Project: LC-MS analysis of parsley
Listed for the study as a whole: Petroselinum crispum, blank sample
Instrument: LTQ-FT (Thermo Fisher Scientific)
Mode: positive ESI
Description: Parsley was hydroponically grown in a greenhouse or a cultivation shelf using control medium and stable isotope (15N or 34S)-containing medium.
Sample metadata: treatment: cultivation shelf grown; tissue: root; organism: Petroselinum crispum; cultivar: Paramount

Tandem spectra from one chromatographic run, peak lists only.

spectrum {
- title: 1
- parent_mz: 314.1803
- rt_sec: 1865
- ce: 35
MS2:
130.0303 | 3,
135.0500 | 100,
151.8886 | 3,
183.0992 | 3,
184.9880 | 5,
193.1730 | 4,
210.0030 | 4,
230.7598 | 5,
268.0412 | 3,
269.9385 | 5,
273.0142 | 8,
278.2039 | 3,
279.1593 | 3,
286.2610 | 15,
290.8615 | 7,
295.8292 | 20,
297.3317 | 6,
305.1853 | 9
}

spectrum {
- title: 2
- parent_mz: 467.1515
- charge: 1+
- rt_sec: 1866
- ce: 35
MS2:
251.9908 | 11,
260.2905 | 33,
288.1232 | 32,
288.8849 | 12,
305.2456 | 11,
306.1658 | 11,
316.3067 | 15,
335.1004 | 18,
336.2250 | 16,
379.0467 | 27,
414.4643 | 13,
422.2139 | 100,
432.3247 | 13,
433.0397 | 14,
433.7473 | 10,
438.3337 | 10,
449.1978 | 31,
450.2719 | 33
}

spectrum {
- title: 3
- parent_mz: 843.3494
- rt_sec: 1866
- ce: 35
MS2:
434.3317 | 43,
500.9568 | 20,
579.1823 | 73,
593.5179 | 38,
621.2106 | 31,
656.6110 | 23,
662.8752 | 15,
681.4155 | 53,
711.5569 | 37,
714.4730 | 100,
752.6374 | 19,
753.5886 | 26,
757.2437 | 33,
774.4608 | 66,
779.4293 | 36,
807.7385 | 31,
824.5724 | 18,
825.7502 | 67
}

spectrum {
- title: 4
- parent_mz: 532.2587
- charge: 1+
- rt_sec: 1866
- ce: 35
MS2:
231.0057 | 29,
321.1035 | 19,
324.3778 | 35,
339.0049 | 35,
352.2669 | 18,
367.1406 | 21,
385.1943 | 59,
386.0925 | 29,
403.2040 | 93,
420.3465 | 19,
424.3767 | 20,
425.0217 | 23,
442.3083 | 22,
457.2744 | 15,
476.2613 | 17,
486.3427 | 19,
497.2068 | 28,
514.4091 | 100
}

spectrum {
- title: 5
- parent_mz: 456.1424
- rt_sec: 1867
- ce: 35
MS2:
275.2838 | 2,
293.2501 | 1,
294.1411 | 2,
317.1628 | 3,
323.2755 | 1,
335.1013 | 6,
391.2294 | 1,
420.2099 | 7,
421.1555 | 2,
438.1798 | 100,
439.2461 | 21,
446.5041 | 1,
447.8693 | 1
}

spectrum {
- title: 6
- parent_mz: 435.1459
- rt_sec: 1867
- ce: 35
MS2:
185.1397 | 1,
249.0037 | 7,
259.1418 | 100,
272.8995 | 2,
301.3042 | 1,
303.2113 | 4,
309.9614 | 1,
361.1916 | 2,
389.3278 | 1,
391.1017 | 2,
416.4098 | 2,
417.3056 | 5
}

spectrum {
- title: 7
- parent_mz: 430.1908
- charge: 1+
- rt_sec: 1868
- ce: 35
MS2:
127.0370 | 1,
144.9951 | 3,
159.0815 | 1,
162.8998 | 11,
237.0205 | 5,
303.0098 | 6,
320.2773 | 8,
320.9207 | 67,
338.8615 | 100,
356.2488 | 1,
394.7261 | 2,
411.3336 | 2,
412.6598 | 8
}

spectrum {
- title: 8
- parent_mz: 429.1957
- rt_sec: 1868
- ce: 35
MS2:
172.9786 | 9,
200.9619 | 9,
208.9454 | 7,
233.1024 | 7,
249.1376 | 12,
267.1656 | 17,
269.0387 | 8,
328.8846 | 15,
341.2441 | 27,
345.1492 | 14,
348.2521 | 11,
379.2426 | 6,
383.1386 | 25,
385.2143 | 22,
393.2313 | 11,
408.3482 | 12,
411.2570 | 100,
420.1566 | 31
}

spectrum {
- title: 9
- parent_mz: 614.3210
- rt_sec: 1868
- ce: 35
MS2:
228.9486 | 87,
244.2576 | 86,
263.9608 | 72,
285.3492 | 53,
343.3051 | 52,
397.4146 | 67,
399.3980 | 50,
473.0914 | 47,
475.2332 | 96,
521.7720 | 47,
525.4318 | 51,
560.3755 | 94,
570.6172 | 62,
595.8242 | 96,
596.5651 | 52,
597.1833 | 58,
600.9990 | 45,
605.1746 | 100
}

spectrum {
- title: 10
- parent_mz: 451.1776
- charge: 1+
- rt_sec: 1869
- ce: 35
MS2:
157.1147 | 3,
272.2325 | 1,
275.2711 | 1,
290.2773 | 2,
317.1524 | 8,
319.1790 | 100,
320.1773 | 20,
321.2845 | 2,
323.2617 | 1,
361.2174 | 4,
362.3189 | 1,
389.4706 | 1,
391.2092 | 1,
403.2499 | 2,
433.1733 | 1,
434.2053 | 2,
442.6909 | 1
}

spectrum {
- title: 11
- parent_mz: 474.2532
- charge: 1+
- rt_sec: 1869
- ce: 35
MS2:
135.0259 | 6,
135.9823 | 4,
193.0898 | 24,
268.1793 | 4,
308.2255 | 7,
313.8918 | 6,
328.2463 | 8,
329.1948 | 29,
330.1584 | 6,
344.1206 | 8,
344.9965 | 4,
347.1995 | 44,
401.2693 | 8,
431.2720 | 5,
440.3108 | 6,
454.3581 | 8,
458.2170 | 100,
459.1781 | 17
}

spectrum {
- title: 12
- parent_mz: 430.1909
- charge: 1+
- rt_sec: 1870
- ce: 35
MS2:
144.9933 | 3,
162.9346 | 9,
236.9599 | 4,
302.9908 | 5,
320.3169 | 18,
320.9449 | 59,
338.8540 | 100,
356.0983 | 2,
391.2234 | 3,
393.2794 | 1,
394.4185 | 2,
400.3535 | 4,
412.7068 | 11
}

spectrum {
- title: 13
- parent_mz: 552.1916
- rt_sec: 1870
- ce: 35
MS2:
159.1025 | 7,
162.9205 | 7,
196.9139 | 21,
263.1446 | 19,
302.8794 | 18,
320.7278 | 100,
323.1467 | 13,
337.0544 | 8,
338.7499 | 39,
345.3674 | 7,
356.2044 | 30,
358.2175 | 18,
359.0089 | 27,
449.8861 | 8,
508.0984 | 8,
532.9423 | 9,
534.4026 | 36,
535.1725 | 9
}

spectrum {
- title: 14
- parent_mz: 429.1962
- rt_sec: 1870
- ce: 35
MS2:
168.0936 | 6,
244.2481 | 7,
249.1288 | 35,
267.1617 | 17,
285.1354 | 9,
300.1055 | 21,
308.1150 | 14,
325.3238 | 8,
326.1921 | 7,
329.0544 | 25,
341.0300 | 27,
348.0488 | 7,
366.9406 | 9,
383.1164 | 51,
385.2728 | 16,
406.9185 | 15,
411.2644 | 100,
420.1286 | 5
}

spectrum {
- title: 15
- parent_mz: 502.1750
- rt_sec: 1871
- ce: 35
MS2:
212.9155 | 4,
231.0558 | 30,
248.8942 | 26,
260.8648 | 7,
273.1279 | 3,
291.0909 | 22,
303.0139 | 17,
320.8095 | 12,
326.1414 | 4,
373.2370 | 9,
388.4135 | 3,
389.1303 | 30,
405.4422 | 3,
406.9946 | 86,
424.8263 | 100,
466.3382 | 5,
483.4290 | 3,
484.3718 | 14
}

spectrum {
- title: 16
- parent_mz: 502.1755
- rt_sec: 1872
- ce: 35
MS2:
212.9577 | 3,
231.0560 | 21,
248.9190 | 29,
260.7825 | 5,
272.9823 | 5,
290.9345 | 25,
303.0532 | 11,
320.8438 | 11,
371.1287 | 4,
373.1099 | 8,
387.0320 | 3,
388.9828 | 31,
406.3878 | 19,
407.1252 | 56,
424.2712 | 20,
424.9037 | 100,
466.4827 | 4,
484.3427 | 11
}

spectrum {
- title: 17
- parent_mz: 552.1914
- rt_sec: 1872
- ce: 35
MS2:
162.8347 | 22,
176.9427 | 6,
179.1555 | 10,
196.8068 | 27,
302.8694 | 13,
305.0712 | 11,
320.3005 | 18,
321.0007 | 100,
336.9193 | 15,
338.3557 | 11,
339.0245 | 65,
356.2300 | 38,
358.1566 | 8,
358.8702 | 18,
487.8145 | 8,
489.3328 | 6,
506.1650 | 9,
534.5963 | 34
}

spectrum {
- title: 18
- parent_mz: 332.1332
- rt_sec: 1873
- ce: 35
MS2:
107.1110 | 5,
144.9670 | 8,
153.0341 | 7,
162.9469 | 9,
169.9854 | 20,
180.1073 | 78,
193.0167 | 6,
215.0153 | 3,
219.0725 | 100,
231.1216 | 4,
233.1612 | 4,
242.9431 | 6,
260.9598 | 51,
279.0534 | 62,
290.9932 | 4,
313.2667 | 3,
314.3718 | 20,
315.1711 | 10
}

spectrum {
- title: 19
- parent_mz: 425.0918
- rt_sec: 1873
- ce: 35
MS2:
231.0869 | 16,
232.0985 | 9,
235.1476 | 23,
263.2317 | 10,
268.3271 | 9,
319.1439 | 11,
336.9749 | 13,
339.1453 | 9,
343.6905 | 9,
361.0134 | 13,
381.1612 | 11,
388.3208 | 8,
389.3472 | 32,
395.2895 | 15,
406.3206 | 77,
407.0975 | 100,
408.2572 | 10,
416.1654 | 12
}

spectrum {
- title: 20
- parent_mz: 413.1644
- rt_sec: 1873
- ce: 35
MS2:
234.1527 | 19,
255.1700 | 11,
295.0893 | 9,
301.3361 | 20,
309.2147 | 20,
351.2763 | 19,
365.8891 | 16,
367.2336 | 12,
369.2136 | 10,
371.1755 | 25,
378.1472 | 14,
390.7735 | 22,
394.2682 | 25,
395.2982 | 100,
396.1778 | 9,
400.2737 | 26,
401.3935 | 12,
404.0021 | 43
}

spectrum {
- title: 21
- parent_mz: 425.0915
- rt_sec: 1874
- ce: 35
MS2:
230.2418 | 10,
230.9048 | 8,
232.1245 | 14,
245.0711 | 9,
248.9934 | 9,
296.7546 | 8,
303.2397 | 9,
306.9363 | 9,
339.1744 | 13,
347.0599 | 8,
349.2361 | 12,
360.9506 | 10,
363.1192 | 10,
384.1935 | 8,
389.1264 | 55,
390.3042 | 9,
406.4629 | 70,
407.1933 | 100
}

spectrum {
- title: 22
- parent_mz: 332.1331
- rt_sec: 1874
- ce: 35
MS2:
145.0393 | 11,
153.0198 | 7,
162.9558 | 7,
170.0132 | 19,
173.0541 | 3,
180.0469 | 86,
193.0768 | 5,
215.0519 | 5,
219.0247 | 100,
227.0872 | 4,
231.0813 | 4,
243.1568 | 6,
260.9029 | 63,
279.0133 | 73,
286.2076 | 4,
297.1503 | 3,
314.2892 | 31,
315.2302 | 8
}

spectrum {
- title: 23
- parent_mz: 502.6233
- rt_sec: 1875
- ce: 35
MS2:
230.9632 | 29,
248.9848 | 22,
260.9330 | 8,
273.1917 | 4,
291.0844 | 20,
303.0448 | 13,
320.3659 | 3,
321.0169 | 6,
326.2215 | 3,
370.9346 | 3,
373.2110 | 5,
387.2839 | 2,
389.0332 | 34,
406.1198 | 6,
407.0168 | 73,
424.1934 | 16,
424.9514 | 100,
484.2043 | 3
}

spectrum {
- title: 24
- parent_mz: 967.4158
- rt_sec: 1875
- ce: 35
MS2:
351.3738 | 20,
571.1391 | 33,
600.2861 | 59,
683.1739 | 33,
703.4793 | 53,
707.3271 | 75,
791.4973 | 17,
804.7501 | 20,
808.2195 | 59,
860.1702 | 100,
877.6304 | 12,
931.2784 | 79,
949.6365 | 42
}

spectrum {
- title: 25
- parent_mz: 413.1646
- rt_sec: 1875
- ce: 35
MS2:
233.2037 | 39,
301.2603 | 44,
314.0036 | 44,
339.2707 | 22,
346.7525 | 23,
352.2802 | 34,
353.1538 | 42,
366.2483 | 24,
367.8126 | 27,
369.2902 | 38,
372.2459 | 41,
377.2447 | 24,
383.2354 | 25,
391.9586 | 31,
395.0996 | 100,
396.4312 | 38,
403.7667 | 72,
404.8463 | 25
}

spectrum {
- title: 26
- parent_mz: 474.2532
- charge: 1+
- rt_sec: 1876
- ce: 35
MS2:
135.0354 | 100,
178.1781 | 6,
180.9982 | 5,
246.1171 | 4,
259.0371 | 10,
266.7578 | 14,
277.0695 | 6,
295.0765 | 13,
296.3095 | 8,
296.9623 | 13,
322.8280 | 4,
342.3453 | 8,
408.8878 | 4,
429.2968 | 9,
430.2487 | 9,
455.3400 | 16,
456.2528 | 11,
465.4641 | 9
}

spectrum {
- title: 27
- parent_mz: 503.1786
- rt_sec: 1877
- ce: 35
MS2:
230.9739 | 21,
232.0684 | 12,
248.9078 | 17,
249.9720 | 17,
261.9156 | 8,
292.1637 | 11,
302.9677 | 16,
304.0558 | 10,
320.8744 | 11,
321.9241 | 7,
327.1844 | 8,
388.9804 | 9,
390.0814 | 19,
406.9183 | 45,
407.9056 | 51,
424.8461 | 70,
425.8719 | 100,
485.2592 | 15
}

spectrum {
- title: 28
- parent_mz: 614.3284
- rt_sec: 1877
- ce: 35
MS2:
290.7217 | 21,
364.2242 | 16,
407.0979 | 25,
424.8824 | 100,
438.4935 | 15,
452.4249 | 17,
467.1800 | 36,
519.4122 | 14,
539.3427 | 17,
544.2725 | 17,
549.7715 | 21,
553.7532 | 34,
570.5231 | 27,
578.2241 | 23,
589.7349 | 15,
591.0535 | 17,
595.7192 | 30,
596.4567 | 45
}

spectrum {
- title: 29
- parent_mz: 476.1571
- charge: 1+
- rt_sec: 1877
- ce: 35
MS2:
135.0236 | 6,
136.0749 | 5,
182.1036 | 8,
193.1032 | 8,
247.2331 | 14,
268.7243 | 3,
278.1547 | 4,
295.9871 | 13,
305.2995 | 3,
314.1265 | 24,
330.1479 | 15,
344.2680 | 5,
347.2094 | 100,
401.2788 | 10,
406.3177 | 3,
457.5429 | 9,
458.2743 | 22,
459.1511 | 5
}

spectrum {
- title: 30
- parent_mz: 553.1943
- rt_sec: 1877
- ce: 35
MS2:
180.0223 | 31,
196.9739 | 36,
198.1363 | 32,
320.3959 | 32,
321.1104 | 97,
322.1462 | 82,
323.8123 | 27,
339.0987 | 54,
340.1108 | 48,
356.0312 | 38,
357.2203 | 60,
377.0621 | 96,
423.2041 | 33,
467.1758 | 33,
479.5140 | 33,
509.4792 | 33,
534.9037 | 100,
535.6640 | 89
}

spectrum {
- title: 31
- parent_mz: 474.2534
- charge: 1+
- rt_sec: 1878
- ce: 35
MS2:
135.0542 | 100,
178.0088 | 11,
230.9420 | 7,
258.7516 | 9,
266.7077 | 29,
293.2883 | 6,
295.1565 | 18,
296.8201 | 21,
345.0789 | 17,
362.3782 | 7,
400.1468 | 8,
428.7527 | 13,
429.4298 | 8,
430.0882 | 16,
437.4878 | 7,
455.1342 | 18,
456.2958 | 30,
464.6590 | 7
}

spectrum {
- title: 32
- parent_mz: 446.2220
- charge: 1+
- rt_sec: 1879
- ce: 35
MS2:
134.9778 | 100,
266.7852 | 14,
284.1742 | 4,
295.7387 | 21,
296.7517 | 44,
305.2086 | 2,
316.1553 | 4,
317.0888 | 4,
327.0616 | 2,
341.0300 | 2,
384.4529 | 1,
386.9640 | 2,
410.3057 | 2,
420.0455 | 2,
427.3299 | 5,
428.4648 | 15,
429.3638 | 2,
436.3629 | 2
}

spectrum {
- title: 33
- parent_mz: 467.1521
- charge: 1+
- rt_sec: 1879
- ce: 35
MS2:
295.1538 | 23,
304.2552 | 22,
319.0280 | 20,
334.2351 | 25,
337.7120 | 18,
363.2653 | 44,
377.2934 | 27,
381.3117 | 38,
392.2269 | 19,
403.3315 | 24,
421.3705 | 34,
443.4253 | 38,
445.9886 | 34,
448.2108 | 80,
449.2969 | 100,
456.6964 | 25,
457.7154 | 34,
458.4706 | 22
}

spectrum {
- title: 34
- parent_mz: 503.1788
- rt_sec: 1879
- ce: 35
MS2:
231.0340 | 24,
232.0505 | 16,
248.8053 | 21,
249.9014 | 14,
260.7867 | 7,
274.1235 | 8,
290.8117 | 16,
291.8615 | 14,
303.1592 | 9,
304.1189 | 12,
389.1494 | 19,
390.1180 | 37,
407.0714 | 34,
408.0248 | 79,
424.2751 | 16,
425.0908 | 79,
425.9333 | 100,
485.3524 | 6
}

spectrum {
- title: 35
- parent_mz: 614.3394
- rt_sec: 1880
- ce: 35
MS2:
231.0324 | 56,
331.2061 | 42,
346.2255 | 42,
378.1977 | 49,
406.4805 | 69,
407.1337 | 80,
425.4580 | 44,
438.1408 | 40,
453.2607 | 39,
548.3027 | 48,
549.8302 | 51,
553.5252 | 100,
554.3234 | 80,
586.2380 | 45,
595.4483 | 44,
596.3869 | 56,
603.1671 | 75,
604.6882 | 64
}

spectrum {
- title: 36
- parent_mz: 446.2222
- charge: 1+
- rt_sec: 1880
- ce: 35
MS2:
135.0596 | 100,
265.9931 | 6,
266.9100 | 14,
284.0964 | 8,
293.7539 | 3,
294.8651 | 2,
298.3410 | 2,
299.1085 | 5,
316.0626 | 4,
317.0361 | 11,
341.2238 | 2,
371.3176 | 3,
400.0053 | 4,
410.2578 | 2,
427.3971 | 3,
428.3758 | 26,
429.3211 | 7,
437.7333 | 3
}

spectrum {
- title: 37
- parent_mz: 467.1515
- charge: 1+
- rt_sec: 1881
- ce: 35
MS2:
255.1367 | 23,
267.8723 | 34,
319.2471 | 21,
334.9248 | 23,
337.2305 | 29,
363.3389 | 44,
376.0728 | 33,
381.2601 | 30,
392.2123 | 19,
394.2040 | 20,
406.8153 | 23,
413.1106 | 18,
431.2668 | 30,
448.3394 | 73,
449.1510 | 100,
450.0109 | 18,
451.8556 | 21,
458.1523 | 38
}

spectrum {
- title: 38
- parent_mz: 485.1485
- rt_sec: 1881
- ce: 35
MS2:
202.9508 | 20,
280.0936 | 13,
281.2092 | 16,
282.2416 | 7,
309.2165 | 100,
347.1771 | 49,
352.9394 | 8,
365.1013 | 7,
379.1677 | 15,
399.6878 | 4,
421.3260 | 6,
431.2709 | 5,
441.3162 | 6,
445.9732 | 5,
463.0921 | 5,
466.1738 | 13,
467.2139 | 18,
475.4606 | 7
}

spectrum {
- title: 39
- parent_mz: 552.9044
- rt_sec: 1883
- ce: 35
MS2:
179.0014 | 20,
197.0454 | 36,
221.0207 | 10,
263.1694 | 11,
321.0591 | 91,
322.9268 | 23,
337.1144 | 35,
338.3316 | 17,
338.9993 | 100,
356.1885 | 32,
358.6778 | 51,
377.3792 | 32,
477.7181 | 12,
514.8936 | 16,
516.6824 | 18,
534.2005 | 40,
535.0089 | 36,
543.2567 | 12
}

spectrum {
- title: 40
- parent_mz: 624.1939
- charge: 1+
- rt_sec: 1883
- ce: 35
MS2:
211.0764 | 16,
299.0690 | 1,
300.0613 | 90,
418.4783 | 1,
426.0773 | 2,
444.3201 | 1,
462.1954 | 100,
477.1361 | 2,
505.2028 | 2,
505.8093 | 3,
542.1467 | 2,
573.8147 | 5,
578.0458 | 1,
580.1019 | 1,
587.0236 | 2,
587.9979 | 2,
588.9769 | 2,
606.3140 | 12
}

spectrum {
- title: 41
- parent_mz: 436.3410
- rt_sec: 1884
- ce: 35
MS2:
149.0817 | 3,
170.0739 | 8,
188.0326 | 32,
274.2559 | 2,
278.9205 | 4,
334.7201 | 2,
350.1404 | 6,
359.7697 | 2,
390.9611 | 100,
392.1330 | 3,
399.9342 | 2,
401.1035 | 2,
414.0798 | 2,
417.6671 | 3,
418.3684 | 12,
419.1365 | 4,
420.1692 | 4,
427.0458 | 3
}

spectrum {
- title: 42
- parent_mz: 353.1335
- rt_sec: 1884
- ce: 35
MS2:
182.0173 | 3,
207.1455 | 1,
278.2767 | 2,
335.1349 | 100,
336.1849 | 15
}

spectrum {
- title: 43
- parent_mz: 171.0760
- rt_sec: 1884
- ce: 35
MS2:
71.9657 | 6,
84.0338 | 2,
85.0288 | 2,
89.0644 | 53,
95.0534 | 1,
109.1117 | 8,
111.0977 | 2,
113.0293 | 3,
125.0352 | 6,
125.9198 | 4,
127.1569 | 3,
130.0313 | 100,
135.1522 | 3,
138.9121 | 2,
142.9450 | 18,
148.0051 | 2,
152.9201 | 38,
154.0159 | 4
}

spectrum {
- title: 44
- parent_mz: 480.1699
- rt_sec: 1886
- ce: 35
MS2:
233.1243 | 10,
247.0874 | 6,
282.2144 | 19,
282.9162 | 12,
300.9660 | 18,
318.2939 | 9,
325.0908 | 12,
333.0793 | 6,
334.2420 | 10,
350.2047 | 12,
359.0884 | 6,
426.8673 | 26,
433.2757 | 6,
434.2265 | 8,
444.0722 | 49,
444.8619 | 100,
461.2511 | 23,
462.2243 | 64
}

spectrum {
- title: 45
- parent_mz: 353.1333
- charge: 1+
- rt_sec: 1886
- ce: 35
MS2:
182.0344 | 4,
335.1828 | 100,
336.1804 | 13
}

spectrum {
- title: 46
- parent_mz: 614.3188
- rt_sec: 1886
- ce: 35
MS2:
371.4078 | 20,
406.8885 | 35,
424.4720 | 40,
425.1312 | 78,
437.7348 | 23,
477.7788 | 19,
479.8107 | 28,
485.4399 | 22,
516.0790 | 22,
548.9984 | 21,
570.1081 | 23,
578.3466 | 30,
594.3045 | 18,
595.6324 | 46,
596.3506 | 100,
599.7136 | 21,
600.5912 | 21,
605.6013 | 41
}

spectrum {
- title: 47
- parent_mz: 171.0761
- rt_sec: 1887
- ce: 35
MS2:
72.0182 | 7,
88.9630 | 55,
97.0274 | 2,
100.8672 | 3,
108.9488 | 4,
111.0206 | 3,
112.9321 | 5,
125.0248 | 10,
125.9372 | 7,
126.9749 | 2,
128.8297 | 5,
129.9610 | 100,
135.0345 | 8,
142.9566 | 19,
147.9275 | 4,
153.0011 | 37,
154.0728 | 7,
156.0300 | 3
}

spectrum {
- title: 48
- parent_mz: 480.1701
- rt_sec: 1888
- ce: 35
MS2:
205.1372 | 13,
233.2208 | 7,
247.0362 | 6,
265.1032 | 10,
282.3479 | 16,
282.9945 | 8,
301.1374 | 17,
318.2897 | 20,
325.2096 | 17,
350.0627 | 8,
426.1777 | 7,
433.4749 | 10,
440.1414 | 11,
444.4167 | 100,
445.2284 | 25,
461.2934 | 24,
462.1878 | 55,
462.9807 | 6
}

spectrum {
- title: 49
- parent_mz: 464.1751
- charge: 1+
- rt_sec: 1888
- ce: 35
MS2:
131.0049 | 10,
149.9911 | 16,
177.0150 | 35,
219.0666 | 44,
241.1814 | 13,
258.0316 | 10,
258.9335 | 48,
260.9926 | 34,
277.2414 | 9,
279.0470 | 44,
295.1433 | 50,
312.1149 | 39,
314.1325 | 11,
314.9752 | 100,
317.1343 | 9,
332.1706 | 32,
335.1420 | 15,
446.1638 | 41
}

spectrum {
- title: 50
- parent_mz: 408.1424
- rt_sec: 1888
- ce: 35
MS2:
175.9936 | 6,
186.1165 | 2,
244.0161 | 2,
261.1815 | 6,
262.1546 | 8,
279.0945 | 100,
333.2407 | 2,
363.3017 | 1,
364.2001 | 1,
390.2080 | 5,
391.2897 | 1
}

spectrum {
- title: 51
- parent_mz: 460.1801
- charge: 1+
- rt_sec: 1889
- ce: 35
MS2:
134.0297 | 4,
136.0967 | 1,
152.0196 | 14,
169.9977 | 22,
195.9752 | 2,
213.0257 | 2,
247.1907 | 4,
280.2096 | 1,
296.0715 | 1,
298.0817 | 2,
326.1953 | 26,
327.2203 | 7,
331.1561 | 1,
372.2926 | 1,
406.1982 | 4,
424.2473 | 20,
441.3583 | 2,
442.2703 | 100
}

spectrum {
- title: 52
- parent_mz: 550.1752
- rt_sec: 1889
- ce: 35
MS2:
177.0378 | 34,
195.0858 | 28,
320.8987 | 56,
338.3607 | 19,
339.0154 | 45,
352.1021 | 12,
353.2142 | 51,
356.2316 | 23,
425.7661 | 12,
432.2422 | 26,
488.1279 | 30,
504.0270 | 17,
505.8789 | 12,
514.8188 | 100,
532.3555 | 29,
538.2169 | 18,
540.4587 | 16,
541.9814 | 13
}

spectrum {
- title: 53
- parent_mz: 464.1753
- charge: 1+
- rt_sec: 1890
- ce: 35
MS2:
131.0044 | 13,
150.0139 | 24,
176.9908 | 58,
218.9893 | 52,
241.0399 | 12,
248.7590 | 8,
258.8185 | 75,
260.9832 | 33,
278.9193 | 55,
295.1194 | 56,
312.2062 | 34,
314.3359 | 17,
314.9926 | 100,
317.1812 | 13,
332.1389 | 41,
335.2143 | 12,
445.3309 | 10,
446.3102 | 31
}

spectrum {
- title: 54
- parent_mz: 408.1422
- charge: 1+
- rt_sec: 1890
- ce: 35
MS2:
176.0494 | 5,
186.0548 | 2,
244.1716 | 2,
261.0453 | 5,
262.1019 | 10,
279.1863 | 100,
333.2073 | 2,
364.2159 | 1,
390.2948 | 4
}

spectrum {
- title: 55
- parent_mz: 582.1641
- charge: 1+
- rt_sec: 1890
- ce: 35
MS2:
189.0273 | 12,
207.0285 | 35,
231.0773 | 38,
249.0762 | 70,
298.1828 | 18,
323.0204 | 9,
330.1604 | 25,
334.9966 | 15,
353.0574 | 100,
389.1647 | 39,
406.1390 | 15,
407.1515 | 26,
419.2489 | 75,
420.2900 | 15,
442.1642 | 12,
492.2383 | 9,
563.2680 | 8,
564.2411 | 11
}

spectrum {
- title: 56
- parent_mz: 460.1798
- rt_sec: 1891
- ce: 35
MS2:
134.1010 | 5,
136.0393 | 1,
152.0605 | 17,
170.1184 | 15,
196.1108 | 2,
213.0377 | 2,
247.2982 | 3,
273.1434 | 1,
296.2514 | 2,
298.0784 | 3,
326.2730 | 24,
327.2385 | 7,
328.0956 | 2,
406.3401 | 2,
424.2506 | 21,
442.3003 | 100,
443.1349 | 3,
450.7880 | 2
}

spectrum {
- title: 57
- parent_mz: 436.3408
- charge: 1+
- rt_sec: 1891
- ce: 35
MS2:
169.9622 | 5,
188.0641 | 15,
249.0423 | 2,
259.7770 | 2,
274.0215 | 2,
278.9222 | 4,
289.2070 | 3,
290.2844 | 4,
315.1736 | 3,
376.1830 | 1,
378.4615 | 3,
391.0095 | 100,
392.2999 | 5,
401.1133 | 3,
404.0022 | 1,
418.2654 | 12,
419.2102 | 3,
420.3626 | 2
}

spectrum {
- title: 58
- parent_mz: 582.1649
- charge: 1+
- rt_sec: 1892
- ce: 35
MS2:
189.0365 | 23,
207.0402 | 48,
231.0642 | 52,
249.1867 | 94,
316.9952 | 10,
323.1694 | 10,
330.1397 | 14,
334.9507 | 19,
353.1660 | 100,
371.0227 | 22,
388.4661 | 20,
389.1505 | 47,
406.0941 | 14,
407.1099 | 37,
419.1597 | 64,
420.2775 | 13,
424.6505 | 10,
442.1719 | 15
}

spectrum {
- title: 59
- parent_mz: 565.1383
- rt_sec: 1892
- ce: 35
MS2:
271.2513 | 35,
348.4092 | 21,
353.0172 | 18,
402.1620 | 31,
406.9129 | 30,
433.1185 | 24,
435.2331 | 17,
463.8891 | 37,
496.7593 | 23,
499.3823 | 49,
503.2577 | 23,
515.4738 | 21,
516.9769 | 78,
520.1149 | 18,
521.2775 | 25,
546.5519 | 46,
547.2003 | 100,
555.2245 | 37
}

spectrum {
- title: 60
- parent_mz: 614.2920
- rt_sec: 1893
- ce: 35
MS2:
230.9187 | 21,
241.0574 | 28,
301.0852 | 25,
424.8560 | 100,
437.4716 | 26,
438.2271 | 36,
444.2370 | 27,
479.8868 | 30,
484.0635 | 26,
484.9811 | 76,
491.5310 | 53,
533.1230 | 18,
571.1800 | 42,
574.7701 | 42,
578.1169 | 24,
595.3692 | 40,
596.2669 | 46,
604.4395 | 22
}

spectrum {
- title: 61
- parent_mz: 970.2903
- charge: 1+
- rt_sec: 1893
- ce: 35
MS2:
319.1178 | 5,
337.1216 | 41,
372.9382 | 6,
391.1332 | 7,
396.2217 | 3,
448.2175 | 4,
466.1717 | 60,
484.1948 | 43,
628.2306 | 19,
646.2202 | 24,
679.2610 | 7,
733.3049 | 4,
772.3752 | 5,
790.3423 | 12,
808.3133 | 100,
840.6622 | 6,
841.4243 | 24,
952.2836 | 16
}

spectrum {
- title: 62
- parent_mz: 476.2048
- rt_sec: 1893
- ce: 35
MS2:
179.1486 | 3,
193.0750 | 5,
247.2171 | 3,
277.9696 | 2,
295.9295 | 2,
308.2459 | 6,
314.2491 | 5,
329.1195 | 38,
330.1404 | 2,
346.6821 | 3,
347.3309 | 15,
387.6684 | 2,
389.3471 | 2,
401.2254 | 3,
422.0719 | 2,
431.3666 | 2,
440.2891 | 2,
458.2289 | 100
}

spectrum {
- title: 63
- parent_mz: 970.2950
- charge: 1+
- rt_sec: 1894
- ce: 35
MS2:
291.2530 | 4,
337.2106 | 43,
373.3018 | 4,
391.1881 | 9,
466.2480 | 65,
484.2003 | 48,
544.2637 | 5,
628.0110 | 11,
646.2889 | 36,
676.4083 | 4,
679.1149 | 12,
790.1631 | 25,
808.1765 | 100,
808.8105 | 4,
823.0208 | 4,
841.4531 | 33,
895.4454 | 5,
952.3330 | 21
}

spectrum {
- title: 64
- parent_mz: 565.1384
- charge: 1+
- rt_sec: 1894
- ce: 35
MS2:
229.2740 | 15,
271.1700 | 10,
292.3159 | 9,
380.9575 | 11,
385.1122 | 13,
389.2679 | 18,
391.3140 | 9,
403.1581 | 20,
415.2718 | 14,
432.1318 | 18,
445.3339 | 11,
463.5650 | 12,
484.7317 | 10,
503.2479 | 10,
528.3851 | 29,
534.5004 | 21,
546.2793 | 21,
547.2393 | 100
}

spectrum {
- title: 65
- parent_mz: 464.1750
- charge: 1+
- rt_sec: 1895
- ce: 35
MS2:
176.9501 | 37,
178.0685 | 25,
218.9949 | 42,
219.9961 | 24,
258.8584 | 43,
259.9385 | 46,
261.1147 | 24,
276.2137 | 28,
280.1255 | 50,
295.0845 | 53,
296.0575 | 49,
313.0861 | 44,
314.9802 | 57,
315.8566 | 100,
332.2666 | 25,
333.1779 | 49,
419.2436 | 28,
447.3148 | 53
}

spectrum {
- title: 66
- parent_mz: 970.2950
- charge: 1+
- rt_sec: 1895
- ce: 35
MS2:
337.1327 | 44,
391.0209 | 11,
466.1337 | 97,
467.1852 | 19,
484.1166 | 48,
485.1253 | 13,
516.7490 | 7,
628.1679 | 8,
646.1153 | 33,
679.2010 | 18,
680.3056 | 7,
790.2194 | 14,
808.1937 | 100,
809.3425 | 42,
841.3539 | 46,
842.4168 | 9,
952.3220 | 19,
953.1505 | 12
}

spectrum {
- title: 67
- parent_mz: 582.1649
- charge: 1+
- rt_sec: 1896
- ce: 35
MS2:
189.0820 | 22,
207.1228 | 44,
208.0391 | 7,
231.0928 | 32,
249.0189 | 64,
250.2422 | 11,
317.1145 | 7,
322.9537 | 10,
335.0836 | 16,
353.0117 | 100,
354.0873 | 19,
370.9309 | 9,
388.2867 | 7,
389.0147 | 40,
406.1594 | 7,
407.0287 | 26,
425.0055 | 9,
442.0306 | 10
}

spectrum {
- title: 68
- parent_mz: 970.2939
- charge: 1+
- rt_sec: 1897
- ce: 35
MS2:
337.0808 | 43,
391.0856 | 11,
466.1285 | 75,
467.1101 | 14,
484.1341 | 42,
628.1996 | 12,
646.2759 | 21,
647.3165 | 10,
679.1459 | 15,
790.2492 | 15,
791.3182 | 4,
808.2501 | 100,
809.3354 | 28,
841.2632 | 49,
842.3998 | 8,
895.7311 | 5,
952.2484 | 20,
953.4096 | 9
}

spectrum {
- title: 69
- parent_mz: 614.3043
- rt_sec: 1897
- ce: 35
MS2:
301.2181 | 24,
424.9320 | 35,
434.3243 | 23,
452.1761 | 31,
464.1370 | 21,
473.4878 | 49,
480.0766 | 40,
485.3011 | 53,
487.2607 | 29,
498.2251 | 24,
551.2579 | 43,
554.0353 | 100,
568.4370 | 17,
570.4121 | 38,
571.3965 | 29,
581.9572 | 26,
587.3295 | 22,
596.2523 | 86
}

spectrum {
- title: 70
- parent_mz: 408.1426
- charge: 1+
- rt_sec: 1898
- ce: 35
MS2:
123.0019 | 57,
178.0850 | 13,
195.0675 | 9,
212.9846 | 100,
231.0893 | 9,
259.1362 | 17,
262.3052 | 17,
263.0686 | 20,
264.0683 | 7,
279.1617 | 23,
280.3080 | 44,
281.1592 | 63,
295.1095 | 14,
364.2398 | 20,
374.3398 | 33,
375.1298 | 44,
391.1111 | 7,
392.2194 | 44
}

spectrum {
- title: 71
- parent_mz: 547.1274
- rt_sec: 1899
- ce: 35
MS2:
249.0703 | 12,
297.2830 | 13,
339.1115 | 17,
352.7977 | 23,
370.3499 | 12,
371.1926 | 51,
384.2723 | 14,
385.0911 | 52,
417.6880 | 15,
418.3119 | 49,
475.5099 | 13,
501.2925 | 100,
511.4026 | 13,
517.0098 | 14,
522.1289 | 25,
528.4132 | 65,
529.3132 | 90,
537.9031 | 29
}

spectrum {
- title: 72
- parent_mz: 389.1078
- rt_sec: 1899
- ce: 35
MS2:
127.0316 | 13,
188.9705 | 22,
225.2186 | 6,
227.1042 | 7,
260.2209 | 31,
274.0304 | 11,
285.2274 | 15,
305.3184 | 44,
313.1542 | 10,
343.1826 | 15,
344.9902 | 14,
353.1782 | 9,
358.0305 | 11,
371.0870 | 100,
371.8840 | 15,
379.4196 | 21,
380.3207 | 12,
386.7463 | 8
}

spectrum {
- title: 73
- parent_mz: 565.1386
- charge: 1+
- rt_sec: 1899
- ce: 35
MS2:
363.1799 | 37,
371.1584 | 50,
390.1363 | 45,
393.1381 | 55,
404.2404 | 44,
416.8748 | 85,
433.1977 | 49,
434.3331 | 56,
446.3633 | 52,
484.5455 | 40,
516.9139 | 90,
537.2690 | 74,
539.4542 | 86,
545.3965 | 100,
547.1432 | 53,
547.9330 | 50,
556.8293 | 98,
558.1929 | 53
}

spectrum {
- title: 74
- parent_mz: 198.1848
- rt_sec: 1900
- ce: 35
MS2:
69.0192 | 53,
72.0418 | 18,
79.0433 | 20,
81.0622 | 42,
83.0605 | 91,
85.9957 | 25,
93.0511 | 39,
94.9365 | 40,
97.0200 | 100,
100.0710 | 26,
107.0076 | 46,
111.0785 | 33,
114.0062 | 29,
121.0310 | 36,
125.0858 | 24,
128.1594 | 23,
156.9685 | 32,
180.0975 | 29
}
